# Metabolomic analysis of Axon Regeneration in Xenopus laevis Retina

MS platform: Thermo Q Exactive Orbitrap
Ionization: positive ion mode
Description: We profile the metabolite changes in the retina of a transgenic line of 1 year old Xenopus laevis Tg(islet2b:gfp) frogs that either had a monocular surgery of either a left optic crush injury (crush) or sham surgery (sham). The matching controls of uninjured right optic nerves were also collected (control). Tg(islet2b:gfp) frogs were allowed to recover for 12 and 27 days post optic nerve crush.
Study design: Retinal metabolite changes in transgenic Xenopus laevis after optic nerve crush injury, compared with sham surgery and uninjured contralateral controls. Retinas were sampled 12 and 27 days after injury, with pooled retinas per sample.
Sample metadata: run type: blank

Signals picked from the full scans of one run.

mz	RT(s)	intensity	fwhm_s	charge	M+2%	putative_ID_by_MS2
82.0531	310	2.5e6	72	-	-
181.0332	310	1.2e6	14	-	-
122.0965	311	3.7e6	13	-	-
113.1075	312	9.2e6	14	-	-
144.9820	314	9.2e7	4	1	52
74.0970	314	5.2e7	8	-	-
324.1507	314	9.7e6	6	1	2
127.1230	314	7.4e6	9	-	-	C7H15N2+
331.2086	314	6.3e6	6	1	-
103.9558	314	3.5e6	9	-	-
151.0351	314	1.9e6	6	1	11
105.9539	314	1.7e6	51	-	-
353.1448	314	1.6e6	4	-	-
279.0929	315	7.7e7	6	1	2
273.1668	315	2.8e7	6	1	1
105.0426	315	2.5e7	20	1	-
352.1819	315	1.7e7	6	1	2
313.1980	315	8.0e6	4	1	-
133.1335	315	7.5e6	6	-	-
215.1252	315	7.3e6	19	1	-
337.1458	315	6.9e6	5	1	-
102.1281	315	5.6e6	17	-	-
301.0748	315	4.3e6	5	1	-
308.2427	315	3.2e6	6	1	-	C15H34NO5+
263.0885	315	2.7e6	4	-	-
217.1044	315	2.7e6	6	1	-
165.0508	315	2.5e6	6	1	12
341.2658	315	2.3e6	5	1	-
327.2501	315	2.2e6	5	1	-
277.0773	315	2.0e6	6	1	15
229.1408	315	1.9e6	6	1	-
261.1305	315	1.9e6	5	1	-
305.1566	315	1.8e6	4	-	-
255.1563	315	1.7e6	6	1	-
217.0775	315	1.6e6	9	1	-
182.1902	315	1.5e6	6	1	-
355.2813	315	1.5e6	6	1	-
173.0783	315	1.4e6	36	-	-
224.1854	315	1.3e6	78	1	-
166.1073	315	1.3e6	31	-	-
387.0866	315	1.2e6	5	-	-
132.0032	315	1.2e6	18	-	-
322.2947	315	1.2e6	9	1	-
259.1513	315	1.2e6	6	-	-
90.9771	315	1.1e6	13	-	-
336.3103	315	1.1e6	9	1	-
245.1356	315	1.1e6	6	-	-
291.2161	315	1.0e6	6	1	-
83.0609	316	4.9e7	5	-	-
74.0970	316	4.5e7	5	-	-
74.0970	319	4.7e7	5	-	-
83.0609	319	4.4e7	5	-	-
90.0918	320	2.5e6	54	1	-
81.0453	321	8.7e6	6	-	-
83.0609	323	5.4e7	6	-	-
95.0608	323	7.6e6	15	-	-
87.0922	323	1.1e6	8	-	-
74.0971	325	4.5e7	5	-	-
144.9820	328	1.1e8	19	-	-
146.9802	328	2.7e7	14	-	-
119.1180	328	4.4e6	23	-	-	C5H15N2O+
103.9558	328	1.9e6	14	-	-
179.0351	328	1.4e6	20	1	-
74.0970	329	4.7e7	11	-	-
83.0609	330	4.2e7	8	-	-
74.0970	334	4.8e7	6	1	-
81.0453	334	8.0e6	19	-	-
88.1126	334	3.4e6	61	1	-
74.0970	335	5.5e7	5	1	-
146.9802	335	2.7e7	6	-	-
102.1281	335	6.5e6	24	1	-
280.0962	335	5.5e6	29	-	-
215.1252	335	4.7e6	13	-	-
136.1120	335	2.1e6	64	1	-
108.0811	335	1.9e6	57	1	-
103.9558	335	1.9e6	11	-	-
149.1171	335	1.6e6	61	1	-
150.1276	335	1.1e6	56	1	7
166.1436	335	1.1e6	63	1	8
122.0965	337	6.3e6	28	1	19
83.0609	338	4.3e7	6	-	-
122.0813	339	2.1e6	33	1	-
83.0609	343	4.3e7	14	-	-
74.0970	344	6.3e7	13	1	-
146.9802	344	3.7e7	14	-	-
119.1180	344	5.8e6	24	1	-	C5H15N2O+
145.9855	344	3.4e6	9	-	-
353.1852	344	1.7e6	19	1	-
130.1590	344	1.6e6	63	-	-
114.1279	344	1.1e6	56	1	-
83.0609	348	4.2e7	5	-	-
122.0965	352	5.8e6	13	-	-
102.1280	352	5.8e6	14	-	-
222.1697	352	3.4e6	60	-	-
90.0918	352	1.9e6	36	-	-
210.1698	352	1.5e6	81	-	-	C9H24NO4+
114.0916	352	1.3e6	68	-	-
193.1433	352	1.1e6	59	1	-
144.9820	353	7.0e7	17	-	-
83.0609	353	4.2e7	12	-	-
95.0608	353	5.6e6	15	-	-
250.2010	353	1.3e6	80	-	-
74.0970	355	5.0e7	12	-	-
296.2427	355	2.3e6	20	1	-
122.0965	358	5.0e6	4	-	-
81.0453	361	6.9e6	9	-	-
95.0608	361	5.3e6	22	-	-
122.0964	362	3.6e6	5	-	-
102.1281	363	5.2e6	22	-	-
105.0426	363	4.9e6	22	-	-
74.0970	365	4.4e7	18	-	-
144.9820	365	3.9e7	6	-	-
83.0609	365	3.8e7	13	-	-
122.0965	365	6.1e6	5	-	-
74.0970	367	3.3e7	5	-	-
144.9821	368	2.2e7	8	-	-
83.0609	369	3.4e7	16	-	-
222.1697	369	3.7e6	31	1	-
146.9802	371	1.1e7	8	-	-
74.0970	373	3.9e7	10	-	-
146.9802	373	1.5e7	8	-	-
113.1076	373	5.1e6	20	-	-
117.1388	376	3.2e6	4	-	-
83.0609	378	2.8e7	6	-	-
144.9820	380	1.0e7	5	-	-
146.9801	380	4.5e6	5	-	-
74.0970	381	3.9e7	12	-	-
95.0608	381	3.5e6	4	-	-
74.0970	382	3.5e7	9	-	-
117.1388	382	7.7e6	6	-	-
102.1280	382	3.6e6	10	-	-
95.0608	383	3.2e6	5	-	-
90.0918	383	1.1e6	11	-	-
144.9820	385	8.0e6	6	-	-
133.1335	385	2.9e6	11	-	-
83.0609	386	2.0e7	9	-	-
273.1668	386	1.0e7	6	1	-
354.2845	386	1.2e6	6	1	-	C17H40NO6+
251.1849	388	5.7e6	9	1	-
331.2086	388	4.4e6	6	1	-
296.2427	388	3.4e6	6	1	-
268.2114	388	2.3e6	8	1	-	C12H30NO5+
326.2532	388	2.1e6	6	1	-
117.1388	389	6.7e6	3	-	-
74.0970	390	1.5e7	11	-	-
117.1388	391	8.0e6	4	-	-
144.9820	391	5.1e6	9	-	-
117.1386	393	3.1e6	4	1	-
74.0970	394	2.4e7	4	-	-
133.1334	394	2.8e6	4	-	-
102.1280	394	2.5e6	6	-	-
113.1075	394	2.4e6	5	-	-
117.1387	395	1.3e7	4	1	-
103.1233	395	2.3e6	4	-	-
146.9801	395	2.2e6	5	-	-
119.1180	395	2.0e6	3	-	-
215.1251	395	1.8e6	5	-	-
117.1387	399	9.9e6	6	-	-
133.1334	399	1.9e6	5	-	-
119.1180	399	1.5e6	5	-	-
74.0970	400	1.9e7	4	-	-
105.0426	400	2.1e6	5	1	-
102.1280	400	1.8e6	5	-	-
74.0969	403	1.2e7	4	-	-
103.1232	403	5.9e6	6	-	-
102.1280	404	1.8e6	7	-	-
74.0970	404	9.2e6	4	-	-
117.1388	404	6.8e6	4	-	-
133.1333	404	2.0e6	11	-	-
215.1251	404	1.4e6	4	-	-
119.1180	404	1.3e6	4	-	-
74.0969	406	1.3e7	5	-	-
74.0970	407	1.1e7	4	-	-
105.0426	407	1.5e6	5	-	-
113.1075	408	1.4e6	8	-	-
74.0969	410	1.2e7	3	-	-
103.1232	410	7.8e6	5	-	-
74.0970	417	5.4e6	3	1	-
117.1388	418	2.5e6	4	-	-
103.1233	418	1.7e6	3	1	-
74.0971	419	1.6e6	5	-	-
144.9820	420	1.1e6	6	-	-
74.0970	422	8.7e6	3	-	-
117.1388	422	4.6e6	12	1	-
103.1233	422	4.1e6	8	1	-
74.0970	425	4.7e6	3	-	-
103.1233	425	1.7e6	3	-	-
222.1697	425	1.2e6	14	1	-
103.1233	427	1.7e6	4	-	-
117.1388	427	1.3e6	4	-	-
74.0970	427	5.8e6	4	1	-
74.0970	428	9.6e6	6	1	-
103.1233	428	3.1e6	2	-	-
102.1280	428	1.0e6	3	1	-
273.1667	431	1.7e6	7	1	-
251.1849	431	1.1e6	7	1	-
74.0970	433	9.4e6	4	-	-
103.1233	433	2.8e6	5	-	-
117.1388	433	2.0e6	5	-	-
74.0970	437	4.1e6	5	1	-
